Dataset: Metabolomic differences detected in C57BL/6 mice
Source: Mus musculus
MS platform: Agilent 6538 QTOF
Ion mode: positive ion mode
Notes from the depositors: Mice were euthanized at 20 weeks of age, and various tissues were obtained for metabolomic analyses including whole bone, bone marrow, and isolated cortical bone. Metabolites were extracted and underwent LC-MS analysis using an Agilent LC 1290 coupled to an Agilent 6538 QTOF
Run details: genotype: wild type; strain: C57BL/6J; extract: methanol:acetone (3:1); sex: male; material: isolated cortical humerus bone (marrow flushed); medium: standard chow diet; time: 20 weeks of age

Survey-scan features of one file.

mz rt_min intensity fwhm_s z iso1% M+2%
133.956 3.41 3.9e3 19 - - -
692.827 3.41 3.9e3 14 - - -
718.835 3.41 3.8e3 11 - - -
676.854 3.41 3.5e3 14 - - -
188.031 3.41 3.4e3 7 - - -
264.024 3.41 3.3e3 5 - - -
634.865 3.41 3.1e3 11 - - -
776.790 3.41 2.7e3 10 - - -
233.024 3.41 2.6e3 7 - - -
272.133 3.41 2.4e3 15 - - -
616.165 3.41 2.0e3 14 - - -
190.155 3.41 1.9e3 16 - - -
929.756 3.41 1.8e3 8 - - -
455.166 3.41 1.7e3 20 - - -
505.860 3.41 1.7e3 12 - - -
588.343 3.44 1.0e4 15 2 92 -
172.130 3.44 9.6e3 18 - - -
164.139 3.44 7.6e3 15 - - -
147.087 3.44 7.4e3 59 - - -
140.103 3.44 5.0e3 11 - - -
598.833 3.44 4.1e3 10 - - -
181.128 3.44 3.5e3 7 - - -
650.399 3.44 2.9e3 7 - - -
545.824 3.44 2.7e3 5 - - -
578.306 3.44 2.7e3 16 - - -
715.361 3.44 2.6e3 18 - - -
504.843 3.44 2.4e3 12 - - -
369.178 3.44 2.1e3 5 - - -
368.864 3.44 2.0e3 18 - - -
218.915 3.46 9.5e3 8 - - -
452.210 3.46 7.9e3 11 - - -
595.349 3.46 7.7e3 18 2 50 -
176.141 3.46 6.8e3 25 - - -
127.118 3.46 5.7e3 14 - - -
620.402 3.46 4.4e3 19 2 73 -
340.278 3.46 4.3e3 12 1 38 -
178.117 3.46 3.8e3 11 - - -
1065.644 3.46 3.2e3 8 - - -
182.150 3.46 2.4e3 19 - - -
232.891 3.48 7.8e3 10 - - -
208.886 3.48 7.5e3 7 - - -
384.305 3.48 7.0e3 8 - - -
180.133 3.48 4.8e3 14 - - -
266.846 3.48 4.5e3 5 - - -
138.904 3.48 3.5e3 8 - - -
437.183 3.48 3.3e3 5 - - -
168.133 3.48 3.1e3 14 - - -
154.120 3.50 6.2e3 12 - - -
222.864 3.50 5.3e3 11 - - -
132.099 3.50 5.2e3 12 - - -
200.162 3.50 4.2e3 12 - - -
258.812 3.50 3.7e3 7 - - -
224.862 3.50 3.2e3 8 - - -
274.790 3.50 2.9e3 5 - - -
282.821 3.50 2.8e3 10 - - -
408.763 3.50 2.6e3 8 - - -
600.605 3.50 2.6e3 12 - - -
630.561 3.50 2.4e3 20 - - -
514.651 3.50 2.1e3 14 - - -
558.630 3.50 1.9e3 5 - - -
483.216 3.50 1.4e3 8 - - -
107.070 3.53 5.7e3 22 - - -
272.787 3.53 5.5e3 14 - - -
135.102 3.53 5.3e3 20 - - -
398.735 3.53 3.7e3 7 - - -
648.538 3.53 3.1e3 11 - - -
574.607 3.53 2.9e3 7 - - -
214.833 3.53 2.9e3 12 - - -
834.435 3.53 2.5e3 12 - - -
572.608 3.53 2.5e3 8 - - -
396.737 3.53 2.4e3 11 - - -
792.455 3.53 2.4e3 14 - - -
458.689 3.53 2.3e3 14 - - -
516.649 3.53 2.3e3 7 - - -
616.588 3.53 2.0e3 8 - - -
860.435 3.53 2.0e3 20 - - -
934.373 3.53 1.9e3 16 - - -
618.585 3.53 1.5e3 8 - - -
262.196 3.55 8.2e3 10 - - -
270.792 3.55 3.9e3 12 - - -
130.120 3.55 3.3e3 7 - - -
406.677 3.55 3.2e3 12 - - -
158.149 3.55 3.1e3 12 - - -
448.660 3.55 2.8e3 12 - - -
412.710 3.55 2.4e3 16 - - -
716.525 3.55 2.4e3 5 - - -
588.580 3.55 2.4e3 14 - - -
141.089 3.55 2.4e3 7 - - -
724.469 3.55 2.3e3 11 - - -
690.522 3.55 2.2e3 5 - - -
682.485 3.55 2.2e3 12 - - -
272.178 3.55 2.2e3 8 - - -
658.567 3.55 2.1e3 16 - - -
806.428 3.55 1.9e3 14 - - -
780.430 3.55 1.9e3 10 - - -
836.429 3.55 1.8e3 8 - - -
212.835 3.55 1.8e3 11 - - -
113.105 3.55 1.8e3 14 - - -
298.791 3.55 1.4e3 22 - - -
288.765 3.57 7.0e3 14 - - -
286.765 3.57 4.9e3 14 - - -
290.760 3.57 3.6e3 15 - - -
462.638 3.57 3.0e3 16 - - -
638.507 3.57 3.0e3 12 - - -
666.507 3.57 3.0e3 11 - - -
414.712 3.57 3.0e3 19 - - -
590.581 3.57 2.9e3 12 - - -
812.384 3.57 2.9e3 12 - - -
796.405 3.57 2.8e3 8 - - -
674.540 3.57 2.8e3 16 - - -
632.563 3.57 2.7e3 8 - - -
838.381 3.57 2.6e3 14 - - -
474.661 3.57 2.5e3 16 - - -
488.644 3.57 2.5e3 18 - - -
722.467 3.57 2.4e3 18 - - -
472.663 3.57 2.4e3 23 - - -
822.407 3.57 2.4e3 12 - - -
490.637 3.57 2.4e3 14 - - -
826.401 3.57 2.3e3 11 - - -
842.377 3.57 2.2e3 11 - - -
504.617 3.57 2.2e3 16 - - -
624.533 3.57 2.2e3 5 - - -
390.699 3.57 2.2e3 11 - - -
620.532 3.57 2.1e3 12 - - -
692.516 3.57 1.9e3 15 - - -
662.518 3.57 1.9e3 10 - - -
540.563 3.57 1.9e3 8 - - -
534.620 3.57 1.8e3 7 - - -
492.634 3.57 1.8e3 11 - - -
1168.191 3.57 1.7e3 14 - - -
734.491 3.57 1.7e3 19 - - -
868.375 3.57 1.7e3 11 - - -
1158.169 3.57 1.6e3 8 - - -
918.393 3.57 1.5e3 8 - - -
1156.175 3.57 1.5e3 5 - - -
938.323 3.57 1.4e3 14 - - -
1042.249 3.57 1.4e3 10 - - -
998.278 3.57 1.3e3 10 - - -
1142.188 3.57 1.3e3 10 - - -
1082.243 3.57 1.3e3 12 - - -
1218.127 3.57 1.3e3 11 - - -
420.654 3.60 4.1e3 11 - - -
404.681 3.60 3.4e3 12 - - -
846.326 3.60 3.2e3 11 - - -
414.705 3.60 3.1e3 11 - - -
606.560 3.60 2.8e3 8 - - -
604.557 3.60 2.7e3 12 - - -
564.572 3.60 2.7e3 18 - - -
464.637 3.60 2.6e3 12 - - -
814.378 3.60 2.6e3 7 - - -
478.610 3.60 2.5e3 12 - - -
812.374 3.60 2.5e3 8 - - -
860.305 3.60 2.4e3 7 - - -
680.488 3.60 2.4e3 11 - - -
596.521 3.60 2.4e3 8 - - -
798.399 3.60 2.4e3 14 - - -
874.328 3.60 2.4e3 10 - - -
828.352 3.60 2.4e3 12 - - -
172.847 3.60 2.3e3 20 - - -
664.516 3.60 2.3e3 14 - - -
506.619 3.60 2.3e3 7 - - -
854.361 3.60 2.3e3 11 - - -
538.568 3.60 2.1e3 15 - - -
850.409 3.60 2.1e3 15 - - -
750.468 3.60 2.1e3 12 - - -
712.434 3.60 2.0e3 10 - - -
520.593 3.60 2.0e3 14 - - -
418.659 3.60 1.8e3 14 - - -
1116.185 3.60 1.7e3 10 - - -
1040.258 3.60 1.7e3 11 - - -
976.349 3.60 1.6e3 14 - - -
940.325 3.60 1.6e3 11 - - -
402.682 3.60 1.6e3 10 - - -
924.344 3.60 1.4e3 7 - - -
968.320 3.60 1.4e3 10 - - -
1014.243 3.60 1.4e3 7 - - -
1148.133 3.60 1.4e3 7 - - -
1098.212 3.60 1.3e3 8 - - -
1122.668 3.60 1.3e3 15 - - -
1006.222 3.60 1.3e3 8 - - -
304.735 3.62 9.4e3 15 - - -
365.100 3.62 6.3e3 14 - - -
430.685 3.62 4.0e3 18 - - -
422.653 3.62 3.8e3 11 - - -
244.785 3.62 3.6e3 18 - - -
888.306 3.62 3.1e3 8 - - -
830.355 3.62 3.0e3 11 - - -
548.598 3.62 2.8e3 12 - - -
862.301 3.62 2.7e3 10 - - -
738.446 3.62 2.6e3 14 - - -
494.581 3.62 2.6e3 12 - - -
856.357 3.62 2.6e3 10 - - -
756.416 3.62 2.5e3 10 - - -
562.574 3.62 2.4e3 14 - - -
554.544 3.62 2.4e3 11 - - -
656.480 3.62 2.3e3 10 - - -
882.358 3.62 2.3e3 12 - - -
858.354 3.62 2.3e3 7 - - -
742.439 3.62 2.1e3 8 - - -
728.415 3.62 2.1e3 10 - - -
886.309 3.62 2.1e3 10 - - -
890.305 3.62 2.0e3 8 - - -
428.688 3.62 1.9e3 22 - - -
914.310 3.62 1.9e3 5 - - -
314.767 3.62 1.9e3 23 - - -
754.418 3.62 1.9e3 12 - - -
904.284 3.62 1.8e3 8 - - -
808.424 3.62 1.8e3 12 - - -
684.476 3.62 1.6e3 7 - - -
552.539 3.62 1.6e3 8 - - -
810.423 3.62 1.6e3 11 - - -
594.526 3.62 1.6e3 10 - - -
744.393 3.62 1.6e3 10 - - -
982.295 3.62 1.6e3 12 - - -
1130.162 3.62 1.6e3 10 - - -
770.397 3.62 1.5e3 10 - - -
958.295 3.62 1.5e3 5 - - -
802.344 3.62 1.5e3 5 - - -
1234.095 3.62 1.4e3 7 - - -
470.669 3.62 1.4e3 16 - - -
302.741 3.64 5.6e3 16 - - -
627.265 3.64 4.4e3 11 - - -
438.624 3.64 3.8e3 14 - - -
139.100 3.64 3.1e3 12 - - -
446.658 3.64 2.8e3 16 - - -
496.587 3.64 2.7e3 10 - - -
698.459 3.64 2.5e3 12 - - -
452.602 3.64 2.4e3 8 - - -
424.651 3.64 2.4e3 8 - - -
866.385 3.64 2.4e3 11 - - -
686.434 3.64 2.3e3 11 - - -
416.704 3.64 2.2e3 16 - - -
880.274 3.64 2.2e3 11 - - -
872.330 3.64 2.1e3 12 - - -
498.580 3.64 2.0e3 7 - - -
574.599 3.64 2.0e3 12 - - -
878.277 3.64 2.0e3 7 - - -
900.329 3.64 2.0e3 10 - - -
546.596 3.64 2.0e3 14 - - -
870.333 3.64 2.0e3 8 - - -
678.493 3.64 2.0e3 12 - - -
114.062 3.64 1.8e3 7 - - -
670.455 3.64 1.8e3 14 - - -
570.513 3.64 1.8e3 10 - - -
908.364 3.64 1.8e3 19 - - -
956.293 3.64 1.7e3 10 - - -
450.651 3.64 1.7e3 7 - - -
884.354 3.64 1.6e3 10 - - -
324.704 3.64 1.6e3 7 - - -
926.336 3.64 1.5e3 11 - - -
1104.160 3.64 1.5e3 8 - - -
1164.118 3.64 1.3e3 10 - - -
1102.201 3.64 1.3e3 10 - - -
306.736 3.66 5.5e3 14 - - -
246.780 3.66 4.7e3 19 - - -
318.716 3.66 4.2e3 12 - - -
1125.641 3.66 3.6e3 7 1 67 -
436.631 3.66 3.4e3 14 - - -
643.235 3.66 3.4e3 7 - - -
448.652 3.66 3.3e3 11 - - -
432.679 3.66 2.7e3 22 - - -
654.477 3.66 2.4e3 14 - - -
582.806 3.66 2.3e3 12 - - -
764.443 3.66 2.3e3 10 - - -
1121.667 3.66 2.1e3 15 - - -
434.627 3.66 2.1e3 10 - - -
608.549 3.66 2.1e3 14 - - -
228.807 3.66 2.0e3 11 - - -
898.335 3.66 1.9e3 10 - - -
706.487 3.66 1.8e3 7 - - -
494.589 3.66 1.7e3 12 - - -
672.455 3.66 1.7e3 7 - - -
512.554 3.66 1.6e3 8 - - -
942.313 3.66 1.5e3 8 - - -
894.382 3.66 1.4e3 10 - - -
378.667 3.66 1.3e3 11 - - -
381.073 3.69 5.9e3 12 - - -
320.712 3.69 5.2e3 14 - - -
322.708 3.69 4.1e3 15 - - -
132.135 3.69 3.9e3 10 - - -
242.077 3.69 3.3e3 12 - - -
170.850 3.69 3.2e3 19 - - -
632.554 3.69 2.7e3 12 - - -
308.731 3.69 2.1e3 18 - - -
258.806 3.69 2.1e3 14 - - -
522.586 3.69 2.0e3 7 - - -
444.661 3.69 1.9e3 15 - - -
262.754 3.69 1.7e3 11 - - -
637.295 3.69 1.5e3 10 - - -
260.757 3.69 1.5e3 11 - - -
818.452 3.69 1.4e3 5 - - -
254.810 3.71 6.7e3 25 - - -
242.071 3.71 3.8e3 14 - - -
440.710 3.71 2.4e3 26 - - -
896.336 3.71 1.7e3 10 - - -
372.722 3.73 1.4e3 15 - - -
858.442 3.73 1.3e3 10 - - -
246.070 3.75 2.8e3 11 - - -
300.000 3.75 2.3e3 10 - - -
241.958 3.75 1.8e3 8 - - -
458.682 3.75 1.5e3 11 - - -
716.515 3.75 1.5e3 12 - - -
848.412 3.75 1.4e3 7 - - -
572.600 3.75 1.4e3 11 - - -
672.536 3.75 1.3e3 8 - - -
243.177 3.78 7.5e3 11 - - -
245.176 3.78 3.0e3 5 - - -
305.148 3.78 1.6e3 8 - - -
726.548 3.78 1.3e3 10 - - -
284.044 3.80 6.7e3 16 - - -
146.115 3.80 4.2e3 26 - - -
270.014 3.80 3.0e3 12 - - -
254.039 3.80 1.7e3 8 - - -
852.493 3.80 1.3e3 19 - - -
624.611 3.80 1.3e3 10 - - -
184.089 3.82 8.1e3 19 - - -
1169.667 3.82 5.0e3 12 1 74 -
589.339 3.82 2.0e3 10 - - -
324.028 3.82 1.7e3 14 - - -
752.547 3.82 1.4e3 10 - - -
614.578 3.82 1.3e3 10 - - -
604.318 3.85 9.1e3 11 2 57 -
602.328 3.85 8.2e3 10 2 73 -
586.354 3.85 7.6e3 5 2 65 -
588.343 3.85 7.5e3 11 - - -
256.807 3.85 6.2e3 25 - - -
595.349 3.85 4.7e3 12 - - -
1165.695 3.85 4.3e3 14 1 64 35
340.002 3.85 2.6e3 18 - - -
603.831 3.85 2.4e3 10 - - -
424.737 3.85 2.2e3 16 - - -
140.045 3.85 2.2e3 18 - - -
1153.695 3.85 1.8e3 10 - - -
775.366 3.85 1.6e3 10 - - -
802.561 3.85 1.4e3 8 - - -
592.662 3.85 1.4e3 12 - - -
508.695 3.85 1.3e3 11 - - -
682.567 3.85 1.2e3 11 - - -
238.836 3.87 5.1e3 29 - - -
604.814 3.87 3.8e3 12 2 70 -
240.834 3.87 3.4e3 31 - - -
158.114 3.87 2.1e3 23 - - -
305.154 3.87 2.1e3 8 - - -
566.656 3.87 1.8e3 11 - - -
202.175 3.87 1.7e3 16 - - -
672.410 3.87 1.7e3 12 - - -
240.025 3.87 1.7e3 11 - - -
930.507 3.87 1.6e3 8 - - -
466.716 3.87 1.6e3 16 - - -
718.602 3.87 1.5e3 11 - - -
804.562 3.87 1.5e3 11 - - -
524.672 3.87 1.4e3 14 - - -
660.648 3.87 1.4e3 12 - - -
681.323 3.89 4.5e3 10 1 42 -
687.263 3.89 2.9e3 10 - - -
202.061 3.89 2.3e3 14 - - -
450.739 3.89 2.2e3 18 - - -
114.088 3.89 1.8e3 16 - - -
860.521 3.89 1.6e3 12 - - -
744.611 3.89 1.5e3 10 - - -
508.703 3.89 1.4e3 14 - - -
392.785 3.89 1.3e3 12 - - -
380.754 3.89 1.3e3 10 - - -
248.866 3.91 9.5e3 16 - - -
229.149 3.91 7.0e3 20 - - -
697.292 3.91 4.1e3 8 - - -
234.891 3.91 3.4e3 15 - - -
671.292 3.91 3.3e3 10 - - -
434.765 3.91 2.3e3 14 - - -
255.999 3.91 2.2e3 12 - - -
689.261 3.91 1.8e3 10 - - -
426.825 3.91 1.5e3 8 - - -
634.638 3.91 1.5e3 12 - - -
132.099 3.91 1.5e3 11 - - -
644.674 3.91 1.4e3 11 - - -
818.541 3.91 1.4e3 10 - - -
271.972 3.91 1.4e3 11 - - -
206.890 3.91 1.3e3 14 - - -
137.106 3.94 1.0e4 12 - - -
174.015 3.94 3.9e3 12 - - -
216.918 3.94 3.5e3 12 - - -
442.800 3.94 2.6e3 10 - - -
647.361 3.94 2.4e3 10 - - -
702.629 3.94 2.0e3 7 - - -
224.862 3.94 1.9e3 16 - - -
854.577 3.94 1.5e3 5 - - -
844.550 3.94 1.5e3 10 - - -
502.751 3.94 1.5e3 12 - - -
576.685 3.94 1.4e3 12 - - -
172.130 3.94 1.3e3 10 - - -
788.583 3.94 1.3e3 7 - - -
912.531 3.94 1.3e3 8 - - -
264.839 3.96 9.0e3 15 - - -
225.985 3.96 8.7e3 10 - - -
232.891 3.96 7.3e3 15 - - -
328.053 3.96 5.3e3 10 - - -
250.862 3.96 4.1e3 16 - - -
245.133 3.96 2.8e3 38 - - -
344.029 3.96 2.6e3 10 - - -
258.896 3.96 2.5e3 10 - - -
